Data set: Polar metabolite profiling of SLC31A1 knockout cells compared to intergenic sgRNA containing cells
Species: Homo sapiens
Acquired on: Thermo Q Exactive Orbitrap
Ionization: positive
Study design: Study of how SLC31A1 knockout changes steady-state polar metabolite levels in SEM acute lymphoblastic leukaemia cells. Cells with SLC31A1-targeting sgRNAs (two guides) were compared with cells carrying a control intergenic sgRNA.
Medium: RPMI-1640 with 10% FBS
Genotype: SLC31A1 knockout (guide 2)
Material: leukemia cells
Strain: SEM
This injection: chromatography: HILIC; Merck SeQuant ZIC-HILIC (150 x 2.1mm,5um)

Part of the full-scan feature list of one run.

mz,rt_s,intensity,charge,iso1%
113.017,205,1.6e5,-,-
127.044,205,1.2e5,-,-
233.092,206,6.5e5,1,17
204.123,206,5.7e5,-,-
483.908,206,5.3e5,-,-
484.900,206,5.0e5,1,20
313.175,206,4.6e5,-,-
240.086,206,3.2e5,-,-
272.060,206,2.4e5,-,-
193.061,206,2.3e5,-,-
223.071,206,1.8e5,-,-
346.078,206,1.3e5,-,-
210.087,206,1.2e5,-,-
217.070,207,1.2e6,1,12
170.045,207,6.6e5,-,-
173.092,207,3.3e5,-,-
327.047,207,3.2e5,-,-
445.201,207,2.0e5,-,-
563.985,207,1.8e5,-,-
72.044,207,1.7e5,-,-
381.020,208,3.9e5,-,-
121.076,208,3.1e5,-,-
157.072,208,2.0e5,-,-
139.073,208,1.4e5,-,-
226.118,208,1.4e5,-,-
393.065,208,1.2e5,-,-
98.071,209,8.9e5,-,-
126.055,209,8.0e5,-,-
211.140,209,4.0e5,-,-
119.081,209,2.9e5,-,-
157.043,209,1.9e5,-,-
87.055,209,1.8e5,-,-
239.066,209,1.2e5,-,-
910.848,211,1.0e6,-,-
176.038,211,3.0e5,-,-
100.063,211,2.8e5,-,-
114.055,211,1.9e5,-,-
926.821,211,1.7e5,-,-
199.119,211,1.7e5,-,-
472.915,211,1.3e5,-,-
256.165,211,1.3e5,-,-
181.108,211,1.2e5,-,-
103.086,212,7.9e5,-,-
169.061,212,4.3e5,-,-
912.845,212,4.0e5,1,37
207.074,212,1.9e5,-,-
142.050,212,1.8e5,-,-
278.145,212,1.8e5,-,-
248.103,212,1.6e5,-,-
529.014,212,1.6e5,-,-
100.039,212,1.5e5,-,-
126.103,212,1.2e5,-,-
242.284,213,3.0e5,-,-
212.087,213,1.5e5,-,-
120.068,213,1.5e5,-,-
102.068,213,1.3e5,-,-
166.050,213,1.2e5,-,-
201.087,214,6.0e5,-,-
175.054,214,2.7e5,-,-
109.076,214,2.1e5,-,-
196.108,214,1.6e5,-,-
212.085,214,1.6e5,-,-
148.087,214,1.2e5,-,-
442.912,215,3.3e5,-,-
205.064,215,1.2e5,-,-
911.850,216,3.9e5,-,-
662.020,216,3.6e5,1,26
154.044,216,3.1e5,-,-
150.066,216,2.3e5,-,-
114.068,216,1.7e5,-,-
185.084,216,1.4e5,-,-
900.856,216,1.3e5,-,-
664.456,216,1.2e5,-,-
251.082,217,2.1e5,-,-
481.940,217,2.0e5,-,-
186.089,217,1.9e5,-,-
377.145,217,1.6e5,-,-
242.113,217,1.6e5,-,-
269.065,217,1.2e5,-,-
134.060,219,3.3e5,-,-
109.040,219,2.6e5,-,-
97.652,219,1.4e5,-,-
446.003,220,4.4e5,-,-
139.050,220,2.9e5,-,-
188.063,220,2.6e5,-,-
156.077,220,2.3e5,-,-
908.890,220,1.4e5,-,-
113.067,220,1.2e5,-,-
73.040,221,1.2e5,-,-
373.168,221,1.2e5,-,-
145.072,222,3.6e5,-,-
445.722,222,3.5e5,-,-
116.070,222,2.7e5,-,-
882.871,222,2.1e5,-,-
132.102,222,1.5e5,-,-
116.045,222,1.4e5,-,-
203.102,223,6.5e5,-,-
906.894,223,3.6e5,-,-
121.040,223,3.3e5,-,-
385.049,223,2.7e5,-,-
97.652,223,1.6e5,-,-
454.925,223,1.3e5,-,-
894.849,224,5.2e5,1,39
214.071,224,3.2e5,-,-
245.113,224,1.8e5,-,-
85.076,226,9.5e5,-,-
150.112,226,8.9e5,-,-
182.066,226,7.0e5,-,-
98.071,226,6.3e5,-,-
141.066,226,5.6e5,-,-
122.071,226,4.2e5,-,-
164.055,226,4.0e5,-,-
907.890,226,3.5e5,-,-
131.034,226,3.2e5,-,-
235.007,226,2.1e5,-,-
534.010,226,1.7e5,-,-
159.076,226,1.3e5,-,-
905.892,227,9.9e5,-,-
225.039,227,2.0e5,-,-
524.959,227,1.4e5,-,-
354.075,227,1.3e5,-,-
111.092,227,1.2e5,-,-
599.056,228,1.2e6,-,-
446.225,228,4.0e5,-,-
601.053,228,2.1e5,-,-
450.967,228,1.7e5,-,-
202.071,228,1.7e5,-,-
186.149,228,1.4e5,-,-
131.107,228,1.3e5,-,-
216.086,229,4.7e5,-,-
238.071,229,3.1e5,-,-
97.102,229,3.1e5,-,-
491.959,229,2.0e5,-,-
878.915,229,1.4e5,-,-
97.100,229,1.2e5,-,-
412.935,230,7.8e5,-,-
174.076,230,6.5e5,-,-
150.055,230,5.6e5,1,14
533.017,230,2.9e5,-,-
474.010,230,2.8e5,-,-
545.994,230,2.8e5,-,-
226.074,230,2.3e5,-,-
219.043,230,1.3e5,-,-
568.051,230,1.3e5,-,-
140.107,231,6.8e5,-,-
294.054,231,5.0e5,-,-
445.728,231,4.6e5,1,23
600.060,231,3.4e5,-,-
446.037,231,1.9e5,-,-
212.955,231,1.6e5,-,-
202.107,232,2.3e5,-,-
229.104,232,2.0e5,-,-
228.086,232,1.9e5,-,-
231.097,234,9.1e5,1,11
523.956,234,5.4e5,-,-
877.915,234,3.6e5,-,-
459.993,234,2.9e5,-,-
212.055,234,2.0e5,-,-
189.087,234,1.7e5,-,-
132.065,234,1.6e5,-,-
428.951,235,7.6e5,1,16
385.168,235,4.2e5,-,-
331.147,235,4.2e5,-,-
447.006,235,2.1e5,-,-
208.097,235,1.7e5,-,-
118.050,235,1.2e5,-,-
150.076,236,4.7e5,-,-
445.719,236,4.0e5,-,-
383.217,236,3.5e5,-,-
111.493,236,3.4e5,-,-
234.133,236,3.1e5,-,-
446.947,236,2.6e5,-,-
369.003,236,2.3e5,-,-
241.150,236,1.5e5,-,-
152.047,237,9.5e5,-,-
229.118,237,3.3e5,-,-
103.086,237,3.0e5,-,-
232.118,237,1.6e5,-,-
413.940,237,1.4e5,-,-
153.066,238,6.6e5,1,9
846.903,238,4.7e5,1,45
430.947,238,1.2e5,-,-
197.092,238,1.2e5,-,-
215.102,239,6.5e5,-,-
445.917,239,2.2e5,-,-
181.090,239,1.7e5,-,-
228.093,239,1.5e5,-,-
148.060,239,1.5e5,-,-
449.968,240,1.1e6,-,-
445.727,240,4.1e5,-,-
215.055,240,3.4e5,-,-
446.028,240,3.0e5,-,-
175.083,240,1.8e5,-,-
411.944,242,1.0e6,-,-
446.226,242,4.4e5,1,25
245.065,242,2.0e5,-,-
214.099,242,1.8e5,-,-
289.137,242,1.8e5,-,-
217.082,243,5.4e5,-,-
85.076,243,5.2e5,-,-
